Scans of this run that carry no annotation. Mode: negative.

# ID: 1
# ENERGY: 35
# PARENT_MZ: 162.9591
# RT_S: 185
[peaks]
56.9946(999)
61.9873(26)
65.0134(24)
66.0086(22)
82.0399(35)
119.0490(24)
121.0509(210)
122.9665(411)
136.0506(47)
140.9772(283)
162.9592(84)
$$$$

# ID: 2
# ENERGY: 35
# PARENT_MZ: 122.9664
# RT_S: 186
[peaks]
56.9946(472)
58.0287(167)
59.9840(161)
60.9919(122)
64.0181(128)
79.9561(140)
81.0446(999)
82.0285(317)
96.0440(123)
96.0857(92)
98.9318(94)
105.1015(100)
111.0962(97)
$$$$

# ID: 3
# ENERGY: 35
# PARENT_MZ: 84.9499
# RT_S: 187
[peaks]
68.9550(40)
84.9500(999)
$$$$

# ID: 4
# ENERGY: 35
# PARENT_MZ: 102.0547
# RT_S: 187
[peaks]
61.9871(507)
73.0283(811)
82.0495(52)
102.0548(999)
$$$$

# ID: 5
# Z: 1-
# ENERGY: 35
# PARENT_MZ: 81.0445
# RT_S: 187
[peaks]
64.0181(58)
65.0133(211)
81.0446(999)
$$$$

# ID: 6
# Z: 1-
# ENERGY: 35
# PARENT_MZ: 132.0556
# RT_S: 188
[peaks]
50.0443(55)
64.0180(64)
65.0132(191)
67.0290(849)
77.0133(78)
81.0446(196)
90.1068(54)
91.0289(999)
93.0002(124)
104.1349(65)
105.0445(322)
132.0557(999)
$$$$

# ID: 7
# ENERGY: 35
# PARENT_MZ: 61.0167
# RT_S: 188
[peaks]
60.9919(999)
$$$$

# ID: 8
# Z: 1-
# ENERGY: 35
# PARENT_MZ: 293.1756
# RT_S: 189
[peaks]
61.9871(34)
71.0127(55)
192.1148(73)
220.1465(487)
221.1543(999)
221.9019(39)
236.1052(894)
274.8809(21)
293.1774(261)
$$$$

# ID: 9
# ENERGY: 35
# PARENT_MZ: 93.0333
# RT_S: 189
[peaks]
65.0133(26)
65.0384(19)
65.9974(16)
73.0103(41)
74.9896(12)
86.9205(5)
93.0334(999)
$$$$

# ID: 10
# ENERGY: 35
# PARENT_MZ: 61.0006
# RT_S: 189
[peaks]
60.9919(999)
$$$$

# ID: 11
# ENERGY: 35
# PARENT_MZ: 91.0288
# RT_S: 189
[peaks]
50.0024(247)
59.9661(46)
64.0181(56)
65.0133(23)
74.9896(292)
75.9611(62)
85.9392(13)
91.0290(999)
$$$$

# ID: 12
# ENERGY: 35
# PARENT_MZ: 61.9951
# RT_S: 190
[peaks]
60.9919(6)
61.9872(999)
61.9952(365)
$$$$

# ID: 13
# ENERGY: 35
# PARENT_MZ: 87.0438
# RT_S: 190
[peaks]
51.9405(22)
67.0817(21)
79.0969(17)
87.0439(999)
$$$$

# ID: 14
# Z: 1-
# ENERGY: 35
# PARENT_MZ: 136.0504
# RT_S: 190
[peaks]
65.0133(700)
65.9974(693)
118.0396(396)
136.0506(999)
$$$$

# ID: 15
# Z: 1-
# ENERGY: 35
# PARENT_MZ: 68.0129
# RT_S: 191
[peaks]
50.0024(381)
51.5868(12)
59.2762(12)
65.9973(29)
68.0129(999)
$$$$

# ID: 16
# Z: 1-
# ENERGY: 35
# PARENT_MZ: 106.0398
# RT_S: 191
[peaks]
59.9953(9)
64.0180(99)
65.0133(141)
79.0290(7)
106.0399(999)
$$$$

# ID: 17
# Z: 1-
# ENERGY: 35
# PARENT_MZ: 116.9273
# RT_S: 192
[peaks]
73.0282(5)
90.0086(7)
99.9246(192)
116.9274(999)
$$$$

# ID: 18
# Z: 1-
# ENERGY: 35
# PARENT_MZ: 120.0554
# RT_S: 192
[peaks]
56.0236(19)
61.9871(53)
65.0133(27)
65.9973(35)
69.9544(21)
79.0233(25)
79.0290(36)
79.9561(28)
82.9388(25)
93.0334(29)
105.0320(21)
120.0556(999)
$$$$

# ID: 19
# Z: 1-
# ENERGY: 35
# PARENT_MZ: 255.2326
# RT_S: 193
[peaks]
255.2328(999)
$$$$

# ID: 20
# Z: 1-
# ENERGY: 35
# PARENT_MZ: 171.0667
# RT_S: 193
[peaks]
65.0133(289)
83.0489(71)
89.0132(124)
96.9589(390)
105.0446(190)
109.0646(89)
127.0755(253)
127.1116(79)
129.0448(109)
130.0401(101)
144.0556(269)
153.0548(76)
153.1025(79)
171.0664(999)
$$$$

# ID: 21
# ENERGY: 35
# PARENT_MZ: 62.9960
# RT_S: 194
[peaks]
60.9919(5)
62.9961(999)
$$$$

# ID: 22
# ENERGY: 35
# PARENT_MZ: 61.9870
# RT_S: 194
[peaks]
61.9872(999)
61.9952(350)
$$$$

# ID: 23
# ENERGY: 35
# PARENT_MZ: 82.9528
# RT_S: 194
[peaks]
66.9580(56)
82.9529(999)
$$$$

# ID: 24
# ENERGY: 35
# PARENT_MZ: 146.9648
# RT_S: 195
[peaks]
61.9871(999)
105.0446(38)
106.0398(23)
119.0241(39)
120.0556(22)
$$$$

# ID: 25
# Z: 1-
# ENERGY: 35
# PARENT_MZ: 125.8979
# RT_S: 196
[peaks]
54.3461(31)
55.1331(29)
60.2698(27)
68.8462(27)
69.2336(33)
69.2621(38)
70.4072(32)
72.3021(36)
75.5511(28)
86.5528(32)
90.6729(29)
123.6116(36)
123.6194(32)
125.8987(999)
$$$$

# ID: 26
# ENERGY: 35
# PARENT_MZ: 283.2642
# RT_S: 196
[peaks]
283.2642(999)
$$$$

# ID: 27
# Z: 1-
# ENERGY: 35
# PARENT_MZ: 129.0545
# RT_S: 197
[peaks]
51.9410(336)
58.0285(357)
59.0632(352)
62.9627(301)
65.0134(373)
79.0693(324)
83.0491(341)
85.0646(339)
111.0439(709)
129.0547(999)
$$$$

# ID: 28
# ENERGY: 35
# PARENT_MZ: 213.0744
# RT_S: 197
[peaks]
63.9612(97)
64.9691(203)
65.9684(17)
92.0494(28)
93.0527(31)
136.0428(25)
137.0462(21)
141.0006(37)
142.0042(48)
147.0999(80)
149.1156(122)
156.0117(16)
157.0153(24)
213.0781(999)
$$$$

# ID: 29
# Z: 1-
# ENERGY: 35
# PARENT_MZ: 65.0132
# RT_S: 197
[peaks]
64.0054(22)
64.9691(22)
65.0133(999)
$$$$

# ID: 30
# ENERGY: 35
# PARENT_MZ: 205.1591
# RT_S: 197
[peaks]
56.9946(63)
59.9841(12)
72.9684(7)
166.0535(45)
189.1277(8)
205.1592(999)
$$$$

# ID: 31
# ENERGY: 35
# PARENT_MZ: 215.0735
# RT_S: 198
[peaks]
65.9570(113)
66.9648(210)
85.0283(28)
92.0494(25)
93.0527(33)
138.0384(29)
142.9963(37)
143.9998(47)
144.0081(49)
147.0999(73)
149.1155(138)
158.0074(16)
159.0109(23)
215.0736(999)
$$$$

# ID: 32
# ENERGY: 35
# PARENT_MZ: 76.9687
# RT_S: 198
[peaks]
59.9661(32)
59.9841(35)
76.9688(999)
$$$$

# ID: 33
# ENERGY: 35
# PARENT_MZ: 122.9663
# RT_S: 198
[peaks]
56.9945(544)
58.0287(130)
59.9841(227)
60.9919(84)
64.0181(153)
65.0132(130)
79.9560(89)
81.0445(999)
82.0285(314)
82.8909(74)
$$$$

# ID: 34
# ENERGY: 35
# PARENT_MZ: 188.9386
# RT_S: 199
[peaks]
56.9946(973)
59.9841(183)
65.0133(28)
80.0106(25)
82.9529(55)
106.0400(28)
114.9635(24)
147.0667(31)
162.9593(49)
166.1503(21)
188.9387(999)
$$$$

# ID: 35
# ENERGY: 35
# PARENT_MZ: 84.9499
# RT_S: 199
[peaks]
68.9550(54)
84.9499(999)
$$$$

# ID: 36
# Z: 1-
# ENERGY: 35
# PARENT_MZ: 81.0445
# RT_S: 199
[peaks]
64.0180(62)
65.0133(202)
81.0446(999)
$$$$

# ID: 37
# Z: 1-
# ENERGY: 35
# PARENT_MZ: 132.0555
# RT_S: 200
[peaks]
50.0024(97)
64.0181(81)
65.0132(132)
67.0290(681)
77.0133(135)
79.0447(78)
81.0444(182)
91.0290(926)
93.0002(127)
105.0446(362)
128.0055(60)
132.0556(999)
$$$$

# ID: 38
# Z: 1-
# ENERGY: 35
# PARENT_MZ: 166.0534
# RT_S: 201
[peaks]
79.9561(481)
80.9639(36)
166.0535(999)
$$$$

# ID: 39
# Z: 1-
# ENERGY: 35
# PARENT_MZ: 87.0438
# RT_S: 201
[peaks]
50.0203(13)
87.0439(999)
$$$$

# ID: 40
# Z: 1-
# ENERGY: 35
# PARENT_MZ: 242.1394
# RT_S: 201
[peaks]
61.9871(78)
65.0126(68)
85.0283(56)
100.0756(70)
111.0440(92)
130.0863(999)
132.0433(59)
141.8231(60)
141.9719(55)
170.1541(184)
181.1591(94)
224.1483(181)
225.1489(75)
242.1395(962)
$$$$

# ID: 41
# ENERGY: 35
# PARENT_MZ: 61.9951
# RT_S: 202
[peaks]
60.9920(6)
61.9872(999)
61.9952(366)
$$$$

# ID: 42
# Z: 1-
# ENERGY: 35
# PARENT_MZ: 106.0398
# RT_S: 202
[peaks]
59.9953(13)
64.0181(103)
65.0133(147)
79.0289(5)
106.0399(999)
$$$$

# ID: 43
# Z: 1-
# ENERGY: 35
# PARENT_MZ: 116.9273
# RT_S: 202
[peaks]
73.0282(6)
99.9246(193)
116.9274(999)
$$$$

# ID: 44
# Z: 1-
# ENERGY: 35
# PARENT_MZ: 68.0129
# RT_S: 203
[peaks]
50.0024(426)
54.2314(14)
65.9974(29)
68.0129(999)
$$$$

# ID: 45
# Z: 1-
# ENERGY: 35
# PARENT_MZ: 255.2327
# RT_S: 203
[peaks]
255.2330(999)
$$$$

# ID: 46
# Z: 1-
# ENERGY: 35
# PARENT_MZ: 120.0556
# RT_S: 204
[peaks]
50.9815(22)
60.0414(22)
61.9872(50)
79.0290(55)
79.0524(24)
79.9561(80)
120.0557(999)
$$$$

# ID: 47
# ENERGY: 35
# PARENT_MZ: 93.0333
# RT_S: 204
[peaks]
63.0138(5)
65.0133(23)
65.0384(21)
65.9973(9)
69.0504(5)
73.0103(43)
74.9895(9)
93.0333(999)
$$$$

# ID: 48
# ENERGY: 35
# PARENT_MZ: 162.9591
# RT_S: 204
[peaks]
56.9946(999)
65.0133(20)
82.0398(55)
120.0555(29)
121.0508(221)
122.9664(393)
136.0507(46)
140.9771(275)
162.9592(83)
$$$$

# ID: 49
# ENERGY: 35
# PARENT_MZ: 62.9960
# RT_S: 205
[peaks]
62.9961(999)
$$$$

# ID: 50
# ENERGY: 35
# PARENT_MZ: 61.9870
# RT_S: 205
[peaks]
60.9919(7)
61.9872(999)
61.9952(358)
$$$$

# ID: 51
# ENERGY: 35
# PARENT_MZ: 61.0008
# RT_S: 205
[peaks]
60.9919(999)
$$$$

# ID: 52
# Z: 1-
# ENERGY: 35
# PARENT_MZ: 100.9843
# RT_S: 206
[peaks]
56.9947(999)
58.0286(325)
60.9919(426)
74.9926(480)
78.8848(211)
84.9499(389)
$$$$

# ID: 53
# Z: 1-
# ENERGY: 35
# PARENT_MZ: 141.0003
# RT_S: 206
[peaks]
58.0829(45)
63.9612(315)
74.9926(999)
86.9700(52)
109.8763(56)
114.0083(70)
123.1459(53)
132.0274(47)
135.0924(43)
137.8738(47)
141.0005(253)
$$$$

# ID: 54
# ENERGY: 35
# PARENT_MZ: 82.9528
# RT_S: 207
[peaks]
66.9580(55)
82.9529(999)
$$$$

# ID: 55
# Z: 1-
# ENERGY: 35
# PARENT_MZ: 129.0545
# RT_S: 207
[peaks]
51.9908(276)
58.8918(265)
65.9133(295)
66.9386(250)
69.9022(269)
72.0857(261)
76.9213(314)
83.0492(337)
85.0646(568)
102.9788(269)
111.0440(790)
129.0547(999)
$$$$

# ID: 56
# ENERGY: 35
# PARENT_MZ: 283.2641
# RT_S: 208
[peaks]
283.2642(999)
$$$$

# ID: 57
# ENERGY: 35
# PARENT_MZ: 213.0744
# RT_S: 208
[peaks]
63.9612(97)
64.9690(206)
92.0493(29)
93.0527(33)
136.0428(24)
137.0464(14)
141.0005(38)
142.0042(47)
147.0999(68)
148.1122(15)
149.1156(119)
156.0117(13)
157.0152(21)
213.0780(999)
$$$$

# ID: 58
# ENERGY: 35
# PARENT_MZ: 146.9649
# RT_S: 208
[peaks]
61.9871(999)
105.0445(34)
119.0238(47)
$$$$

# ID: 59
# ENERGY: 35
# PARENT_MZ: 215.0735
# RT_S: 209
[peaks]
65.9570(110)
66.9649(234)
85.0283(45)
92.0492(24)
93.0528(39)
138.0385(26)
139.0419(17)
142.9964(35)
143.9997(51)
144.0080(51)
147.0999(78)
149.1156(142)
159.0109(28)
215.0737(999)
$$$$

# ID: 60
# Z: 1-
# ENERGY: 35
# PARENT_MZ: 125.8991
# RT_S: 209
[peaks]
55.5146(24)
56.3937(24)
66.2037(26)
66.6444(34)
69.0868(26)
81.2279(26)
90.4398(27)
116.5225(32)
125.8988(999)
$$$$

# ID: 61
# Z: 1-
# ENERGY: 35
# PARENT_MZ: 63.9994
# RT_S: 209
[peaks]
63.9612(38)
63.9914(999)
63.9994(356)
$$$$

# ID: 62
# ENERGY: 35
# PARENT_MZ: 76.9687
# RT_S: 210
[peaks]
59.9661(34)
59.9841(26)
76.9688(999)
$$$$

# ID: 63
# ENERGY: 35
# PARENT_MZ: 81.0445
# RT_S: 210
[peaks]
64.0181(52)
65.0133(194)
81.0446(999)
$$$$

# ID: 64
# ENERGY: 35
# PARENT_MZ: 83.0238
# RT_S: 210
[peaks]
66.9580(301)
83.0239(999)
$$$$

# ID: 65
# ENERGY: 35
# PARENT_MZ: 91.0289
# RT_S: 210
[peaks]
50.0024(216)
53.0038(14)
59.0127(17)
59.9661(76)
64.0181(48)
65.0133(18)
69.0381(16)
74.9895(368)
75.9610(44)
79.0099(18)
91.0289(999)
$$$$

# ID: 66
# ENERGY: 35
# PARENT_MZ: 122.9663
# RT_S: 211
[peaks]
51.0124(79)
56.9946(429)
58.0286(271)
59.9842(119)
64.0180(139)
78.9526(78)
78.9553(88)
79.9561(242)
81.0446(999)
82.0286(318)
$$$$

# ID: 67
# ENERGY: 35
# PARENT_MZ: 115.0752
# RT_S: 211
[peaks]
71.0127(73)
71.0490(115)
73.0396(101)
97.9301(189)
115.0753(999)
$$$$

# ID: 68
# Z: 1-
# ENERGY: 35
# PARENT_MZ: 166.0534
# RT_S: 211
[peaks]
79.9561(489)
80.9640(34)
166.0535(999)
$$$$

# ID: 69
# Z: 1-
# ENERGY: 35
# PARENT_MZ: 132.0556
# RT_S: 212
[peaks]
64.0181(61)
65.0133(118)
67.0289(755)
77.0134(62)
79.0502(41)
81.0445(211)
91.0289(999)
93.0002(118)
101.9144(43)
104.1220(43)
105.0447(274)
129.9224(42)
132.0556(824)
$$$$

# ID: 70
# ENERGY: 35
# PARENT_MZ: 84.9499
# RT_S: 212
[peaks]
68.9550(50)
84.9499(999)
$$$$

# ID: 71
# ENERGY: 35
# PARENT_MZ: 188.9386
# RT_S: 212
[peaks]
56.9946(999)
59.9841(127)
82.0398(21)
82.9529(62)
83.0491(31)
106.0398(22)
147.0669(21)
162.9593(36)
188.9388(903)
$$$$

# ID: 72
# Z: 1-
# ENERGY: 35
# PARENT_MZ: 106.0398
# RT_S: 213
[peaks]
59.9953(22)
64.0181(122)
65.0133(139)
72.8968(5)
79.0291(8)
106.0399(999)
$$$$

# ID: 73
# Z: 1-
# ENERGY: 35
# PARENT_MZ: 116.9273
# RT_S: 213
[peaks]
73.0283(7)
90.0085(7)
99.9246(200)
116.9274(999)
$$$$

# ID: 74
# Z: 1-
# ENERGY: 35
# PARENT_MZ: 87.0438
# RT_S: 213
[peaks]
79.1224(13)
87.0439(999)
$$$$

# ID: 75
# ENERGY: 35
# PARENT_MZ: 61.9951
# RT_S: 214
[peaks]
60.9919(6)
61.9872(999)
61.9952(357)
$$$$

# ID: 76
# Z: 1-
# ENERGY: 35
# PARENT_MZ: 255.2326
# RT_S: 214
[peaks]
255.2328(999)
$$$$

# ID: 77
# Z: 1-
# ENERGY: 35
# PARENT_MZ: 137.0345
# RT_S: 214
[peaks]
63.8844(36)
64.9690(54)
65.9974(52)
79.9561(317)
93.0446(999)
99.9191(38)
108.0204(44)
114.9321(36)
137.0345(283)
$$$$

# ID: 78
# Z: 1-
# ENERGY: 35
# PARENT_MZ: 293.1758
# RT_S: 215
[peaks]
61.9872(43)
71.0125(74)
96.9588(35)
192.1151(45)
218.0944(26)
220.1464(434)
221.1542(999)
236.1052(830)
293.1776(235)
$$$$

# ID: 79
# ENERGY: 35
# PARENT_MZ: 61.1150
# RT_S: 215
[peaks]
60.9919(999)
$$$$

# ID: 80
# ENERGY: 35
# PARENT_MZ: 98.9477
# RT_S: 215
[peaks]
57.0335(5)
82.9529(20)
98.9478(999)
$$$$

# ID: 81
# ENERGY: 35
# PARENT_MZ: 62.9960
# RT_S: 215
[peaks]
62.9961(999)
$$$$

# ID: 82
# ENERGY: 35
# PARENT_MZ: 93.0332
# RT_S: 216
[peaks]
64.9308(5)
65.0133(36)
65.0384(16)
65.9972(16)
66.0339(7)
73.0103(44)
74.9895(9)
83.1006(5)
93.0333(999)
$$$$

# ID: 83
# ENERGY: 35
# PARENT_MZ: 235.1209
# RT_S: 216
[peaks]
177.0913(332)
190.0995(29)
203.0709(19)
207.1387(37)
216.1026(16)
217.0866(47)
217.1097(41)
218.0944(139)
220.0975(50)
220.1467(26)
235.1211(999)
$$$$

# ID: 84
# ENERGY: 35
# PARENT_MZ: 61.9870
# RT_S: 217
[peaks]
60.9919(6)
61.9872(999)
61.9952(360)
$$$$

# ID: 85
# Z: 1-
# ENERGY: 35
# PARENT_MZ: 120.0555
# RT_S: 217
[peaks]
61.9872(60)
65.0133(32)
72.9680(20)
79.0289(36)
79.9561(29)
80.9988(21)
82.8700(22)
93.0332(26)
120.0556(999)
$$$$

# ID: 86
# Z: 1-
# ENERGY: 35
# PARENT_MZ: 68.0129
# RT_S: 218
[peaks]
50.0024(319)
52.7970(17)
58.5372(18)
61.8532(18)
64.1667(19)
64.2542(20)
65.9972(42)
68.0130(999)
$$$$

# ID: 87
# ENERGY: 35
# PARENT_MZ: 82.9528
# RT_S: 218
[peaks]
66.9580(51)
82.9529(999)
$$$$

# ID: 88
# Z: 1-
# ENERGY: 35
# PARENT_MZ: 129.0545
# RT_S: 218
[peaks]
76.9892(157)
82.8733(169)
85.0646(207)
111.0438(423)
115.9776(201)
129.0547(999)
$$$$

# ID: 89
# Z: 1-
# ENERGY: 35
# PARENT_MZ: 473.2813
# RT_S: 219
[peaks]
85.9077(6)
86.9355(7)
205.1593(78)
221.1769(17)
242.8877(6)
255.3188(7)
265.0403(7)
336.9825(7)
346.3931(6)
457.2513(47)
473.2826(999)
$$$$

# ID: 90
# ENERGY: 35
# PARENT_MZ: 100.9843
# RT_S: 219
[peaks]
56.9945(999)
58.0286(314)
60.9919(349)
67.9613(159)
74.9926(412)
82.9221(194)
84.9500(253)
$$$$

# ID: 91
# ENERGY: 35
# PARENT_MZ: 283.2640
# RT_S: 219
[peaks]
283.2642(999)
$$$$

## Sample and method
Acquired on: Q Exactive
Study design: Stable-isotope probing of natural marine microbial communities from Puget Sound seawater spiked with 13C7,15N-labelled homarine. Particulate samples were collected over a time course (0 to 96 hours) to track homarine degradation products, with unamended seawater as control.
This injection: method: HILIC negative mode DDA; treatment: unamended control (no labelled homarine); time: 0 hours; setting: Puget Sound seawater, 8 m depth, summer; latitude and longitude as deposited: 48.15 N, 123.01 W; material: marine particulate matter on filter
Dataset: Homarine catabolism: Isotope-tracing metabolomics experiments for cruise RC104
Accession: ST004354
